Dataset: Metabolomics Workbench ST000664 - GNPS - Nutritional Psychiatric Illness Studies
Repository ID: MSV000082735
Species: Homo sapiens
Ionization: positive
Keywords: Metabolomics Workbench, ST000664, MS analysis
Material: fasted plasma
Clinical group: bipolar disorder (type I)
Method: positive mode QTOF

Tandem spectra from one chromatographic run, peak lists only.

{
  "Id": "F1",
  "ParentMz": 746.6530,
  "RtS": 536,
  "peak_list": [[122.0808,100],[664.5386,39],[746.6427,29],[647.5453,20],[490.3248,12],[406.2297,11],[177.1118,7],[708.5759,7],[744.1706,5],[104.0732,5]]
}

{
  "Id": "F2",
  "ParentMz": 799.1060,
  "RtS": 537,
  "peak_list": [[411.0466,100],[217.0170,63],[605.0721,31],[799.1045,18],[587.0603,5],[393.0396,2],[781.0861,1]]
}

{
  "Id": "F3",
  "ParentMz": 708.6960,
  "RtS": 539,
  "peak_list": [[708.6976,100],[59.0626,11],[632.6306,4],[409.3316,3],[547.4708,3],[648.5576,3],[603.5435,2],[411.3454,1],[264.2694,1],[650.6326,1]]
}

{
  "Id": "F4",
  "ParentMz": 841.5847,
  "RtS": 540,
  "peak_list": [[647.5562,100],[841.5857,87],[217.0177,56]]
}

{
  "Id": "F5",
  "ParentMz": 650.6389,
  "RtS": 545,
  "peak_list": [[632.6322,100],[264.2687,43],[650.6428,21],[614.6223,10],[282.2791,7],[252.2689,3],[602.6212,2],[368.3864,1]]
}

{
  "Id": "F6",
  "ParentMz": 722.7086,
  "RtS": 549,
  "peak_list": [[722.7109,100],[705.4985,17],[59.0626,15],[607.5621,8],[561.4839,8],[704.6943,6],[425.3595,5],[646.6464,5],[479.4104,4],[369.3519,3]]
}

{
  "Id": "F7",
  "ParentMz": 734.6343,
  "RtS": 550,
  "peak_list": [[734.6254,100],[575.5001,52],[461.3636,24],[437.3597,13],[573.4854,11],[439.3785,7],[609.2578,7],[463.3735,5],[649.5607,5],[184.0742,5]]
}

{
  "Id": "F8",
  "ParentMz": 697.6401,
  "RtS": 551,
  "peak_list": [[582.5428,100],[59.0634,79],[679.6657,40],[680.5842,23],[370.3667,18],[580.5294,17],[339.2852,16],[369.3450,15],[580.5557,14],[382.3224,12]]
}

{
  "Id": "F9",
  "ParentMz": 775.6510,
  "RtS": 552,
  "peak_list": [[775.6512,100],[715.4643,27],[59.0627,6],[184.0729,4],[690.5919,3],[716.4713,3],[463.2019,2],[445.2007,2],[690.5608,2],[647.5641,1]]
}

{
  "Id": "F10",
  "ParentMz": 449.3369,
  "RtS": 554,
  "peak_list": [[449.3380,100],[59.0633,99],[195.0375,11],[255.0038,4],[431.0984,4],[391.0775,4],[177.0905,3],[388.9480,3],[368.3597,2],[431.1819,2]]
}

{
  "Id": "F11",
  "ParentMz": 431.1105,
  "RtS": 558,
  "peak_list": [[237.0838,100],[195.0368,71],[116.9673,18],[431.1123,13],[134.9804,3],[343.0154,2],[152.9897,1]]
}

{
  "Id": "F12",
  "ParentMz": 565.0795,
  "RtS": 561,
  "peak_list": [[371.0548,100],[195.0349,21],[329.0060,10],[565.0778,10],[310.9981,6],[268.9479,6],[116.9684,3],[353.0399,2],[547.9324,2],[329.0378,2]]
}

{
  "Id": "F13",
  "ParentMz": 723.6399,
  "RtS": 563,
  "peak_list": [[723.6375,100],[59.0627,13],[663.5298,9],[323.2285,6],[665.6411,4],[663.4446,4],[706.4771,3],[706.5026,3],[424.3836,1],[636.6632,1]]
}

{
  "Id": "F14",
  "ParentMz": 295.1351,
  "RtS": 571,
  "peak_list": [[237.0828,100],[195.0358,88],[116.9679,50],[134.9786,6],[295.1360,4],[152.9866,2],[114.9523,2],[59.0622,1],[196.0405,1]]
}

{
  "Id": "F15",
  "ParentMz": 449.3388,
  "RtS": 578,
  "peak_list": [[59.0639,100],[449.3362,71],[389.0217,13],[195.0379,7],[116.9721,5],[431.0177,5],[369.3127,5],[196.0405,4],[255.0033,4],[255.1168,4]]
}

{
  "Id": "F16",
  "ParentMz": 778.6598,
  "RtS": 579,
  "peak_list": [[743.6204,100],[778.6578,66],[473.3282,24],[761.6281,17],[221.0469,17],[491.3366,11],[725.6068,8],[489.3220,6],[237.0410,5],[461.2906,4]]
}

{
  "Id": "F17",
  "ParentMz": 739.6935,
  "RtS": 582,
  "peak_list": [[578.5143,100],[59.0628,99],[466.3978,64],[440.3750,60],[439.3840,45],[577.5101,34],[465.3914,31],[494.4362,23],[722.4924,20],[468.4094,15]]
}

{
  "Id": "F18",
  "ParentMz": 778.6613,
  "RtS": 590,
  "peak_list": [[743.6215,100],[473.3310,26],[507.4417,23],[577.5173,23],[221.0475,20],[761.6300,20],[521.4558,17],[491.3378,13],[535.4741,11],[505.4295,10]]
}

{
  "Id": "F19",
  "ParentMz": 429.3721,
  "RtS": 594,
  "peak_list": [[429.3719,100],[165.0914,23],[371.0574,17],[205.1260,8],[195.0367,7],[163.1131,5],[177.0920,5],[383.3234,4],[289.2089,3],[371.0410,3]]
}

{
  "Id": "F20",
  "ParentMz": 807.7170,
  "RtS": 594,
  "peak_list": [[807.7164,100],[59.0629,13],[184.0716,1],[772.4575,1],[535.4650,1],[772.6379,1],[303.1479,1],[549.4795,1]]
}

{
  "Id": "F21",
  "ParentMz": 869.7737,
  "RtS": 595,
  "peak_list": [[574.4896,100],[852.7145,94],[572.4723,71],[598.4872,61],[573.4861,50],[576.5069,44],[596.4737,38],[571.4709,35],[597.4850,25],[600.5052,19]]
}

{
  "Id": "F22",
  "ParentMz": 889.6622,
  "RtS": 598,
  "peak_list": [[889.6710,100],[578.5200,30],[602.5236,28],[576.5058,21],[577.5190,15],[601.5190,14],[575.5031,11],[872.7430,11],[604.5354,9],[603.5314,7]]
}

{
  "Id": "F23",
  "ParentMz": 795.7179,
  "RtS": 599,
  "peak_list": [[795.7141,100],[522.4497,13],[578.5137,13],[495.4212,12],[521.4545,12],[564.4893,7],[577.5068,5],[59.0634,5],[522.4761,4],[549.4648,4]]
}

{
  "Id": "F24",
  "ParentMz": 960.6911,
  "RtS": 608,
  "peak_list": [[875.7095,100],[960.6848,90],[902.7254,20],[925.7743,4],[943.7832,4],[878.7007,4],[952.7167,3],[878.7428,2],[877.6757,1],[799.6610,1]]
}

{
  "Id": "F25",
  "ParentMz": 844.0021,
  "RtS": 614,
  "peak_list": [[547.4681,100],[599.4813,84],[785.6199,72],[785.5981,24]]
}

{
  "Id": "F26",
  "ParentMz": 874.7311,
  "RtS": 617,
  "peak_list": [[577.5093,100],[576.5061,98],[601.5104,83],[857.7491,72],[600.5071,69],[575.4987,67],[574.4921,35],[603.5254,30],[602.5227,25],[599.5034,21]]
}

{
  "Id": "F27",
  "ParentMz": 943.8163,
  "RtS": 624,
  "peak_list": [[943.8184,100],[926.7844,12],[59.0628,3],[882.7927,2],[111.0929,2],[940.6936,2],[100.1116,1],[88.0777,1],[577.5281,1],[827.7125,1]]
}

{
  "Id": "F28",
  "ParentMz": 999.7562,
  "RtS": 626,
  "peak_list": [[999.7566,100],[195.0365,71],[879.7455,15],[939.7437,15],[940.7177,6],[577.5290,5],[854.7128,5],[853.7324,4],[601.5278,4],[957.7432,4]]
}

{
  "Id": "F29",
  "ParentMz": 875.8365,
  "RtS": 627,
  "peak_list": [[602.5192,100],[576.5032,94],[578.5181,83],[575.4998,74],[601.5156,72],[577.5146,67],[858.7596,46],[604.5346,36],[603.5350,19],[263.2375,8]]
}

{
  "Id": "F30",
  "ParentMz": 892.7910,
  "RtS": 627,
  "peak_list": [[892.8017,100],[857.7061,11],[577.5157,8],[59.0628,7],[875.7300,5],[827.6708,4],[845.6675,4],[323.1009,3],[575.3804,3],[575.5062,2]]
}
